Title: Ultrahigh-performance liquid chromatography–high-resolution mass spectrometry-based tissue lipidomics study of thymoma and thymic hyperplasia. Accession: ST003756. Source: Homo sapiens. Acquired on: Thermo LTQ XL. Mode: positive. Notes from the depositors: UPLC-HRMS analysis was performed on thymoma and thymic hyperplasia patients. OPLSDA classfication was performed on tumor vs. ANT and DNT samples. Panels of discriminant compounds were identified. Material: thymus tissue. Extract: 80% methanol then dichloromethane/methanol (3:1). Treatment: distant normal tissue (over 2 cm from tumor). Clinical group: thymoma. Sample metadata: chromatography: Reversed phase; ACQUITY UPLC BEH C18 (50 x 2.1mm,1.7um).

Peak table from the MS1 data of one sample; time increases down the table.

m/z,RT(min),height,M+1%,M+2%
196.822,10.23,8.0e3,-,-
816.570,10.23,5.4e3,-,-
145.169,10.25,7.7e4,-,-
712.231,10.25,1.8e4,54,-
745.618,10.26,6.5e4,32,9
744.524,10.28,9.1e3,-,-
139.122,10.28,6.2e3,-,-
860.519,10.28,5.1e3,-,-
604.520,10.28,4.6e3,50,-
603.496,10.28,4.4e3,-,-
551.629,10.30,3.7e3,-,-
812.537,10.31,7.5e3,35,-
550.626,10.35,7.7e3,-,-
793.565,10.35,4.4e3,-,-
797.649,10.37,6.6e3,-,-
275.277,10.37,4.3e3,-,-
666.637,10.38,4.2e3,-,-
628.548,10.42,4.6e3,40,-
824.612,10.46,5.6e3,63,-
123.055,10.47,6.3e4,-,-
802.629,10.47,2.2e4,43,21
196.818,10.49,5.6e3,-,-
586.538,10.51,4.1e3,43,-
771.634,10.53,7.7e3,-,-
749.613,10.53,4.7e3,-,-
198.712,10.53,4.2e3,-,-
294.981,10.53,3.9e3,-,-
746.569,10.54,4.4e3,-,-
768.571,10.56,6.7e3,45,-
117.138,10.58,7.1e4,5,-
755.574,10.58,3.8e3,-,-
720.610,10.58,3.5e3,-,-
663.572,10.60,7.4e3,-,-
198.704,10.62,4.9e3,-,-
374.361,10.63,7.2e3,-,-
662.569,10.65,2.2e4,-,-
596.581,10.65,1.3e4,39,-
634.538,10.67,2.1e4,37,8
100.075,10.67,8.7e3,-,-
596.549,10.67,5.8e3,-,-
597.574,10.67,4.0e3,-,-
596.646,10.67,3.9e3,-,-
176.106,10.67,3.7e3,-,-
735.570,10.69,9.1e3,24,-
754.571,10.69,8.9e3,-,-
102.125,10.69,6.4e3,-,-
480.306,10.69,6.2e3,-,-
822.632,10.69,6.0e3,-,-
794.814,10.69,3.8e3,-,-
502.290,10.70,8.9e3,-,-
810.596,10.72,4.7e3,64,-
784.583,10.74,7.0e4,42,6
734.566,10.74,2.0e4,-,-
196.826,10.74,7.6e3,-,-
597.618,10.74,6.1e3,-,-
198.710,10.74,5.1e3,-,-
596.564,10.74,4.8e3,-,-
613.556,10.76,7.8e3,-,-
660.554,10.77,7.2e4,35,4
688.585,10.77,6.0e4,36,8
584.523,10.77,1.2e4,51,-
596.629,10.77,4.7e3,-,-
665.508,10.79,5.9e3,33,-
464.371,10.79,4.0e3,-,-
612.553,10.81,1.9e4,-,-
524.537,10.81,4.3e3,-,-
137.045,10.84,5.0e4,-,-
714.600,10.84,1.9e4,43,11
128.070,10.84,7.6e3,-,-
686.569,10.86,2.3e4,39,-
177.033,10.88,5.9e4,-,-
794.566,10.88,1.5e4,43,-
848.649,10.88,4.2e3,56,-
143.154,10.90,9.0e3,-,-
158.081,10.92,4.7e3,-,-
800.613,10.95,2.2e4,51,10
117.138,10.97,7.6e4,-,-
113.107,10.97,1.6e4,-,-
753.558,10.97,5.3e3,-,-
116.143,10.99,4.8e4,-,-
239.148,10.99,3.7e3,-,-
838.629,11.04,5.6e4,47,11
752.556,11.04,1.2e4,-,-
550.554,11.08,3.0e4,28,8
702.540,11.08,5.9e3,40,-
117.138,11.11,7.1e4,-,-
798.634,11.11,8.1e3,53,-
686.570,11.11,3.5e3,-,-
595.611,11.13,8.9e3,-,-
732.550,11.17,8.5e3,34,-
194.117,11.17,7.3e3,-,-
782.565,11.24,3.8e3,51,-
640.576,11.26,1.9e4,15,-
1080.736,11.26,4.8e3,55,-
632.471,11.28,4.4e3,-,-
478.291,11.29,1.3e4,24,-
738.602,11.29,6.2e3,-,-
196.819,11.31,7.2e3,-,-
615.494,11.35,4.5e4,31,6
663.475,11.35,3.8e3,-,-
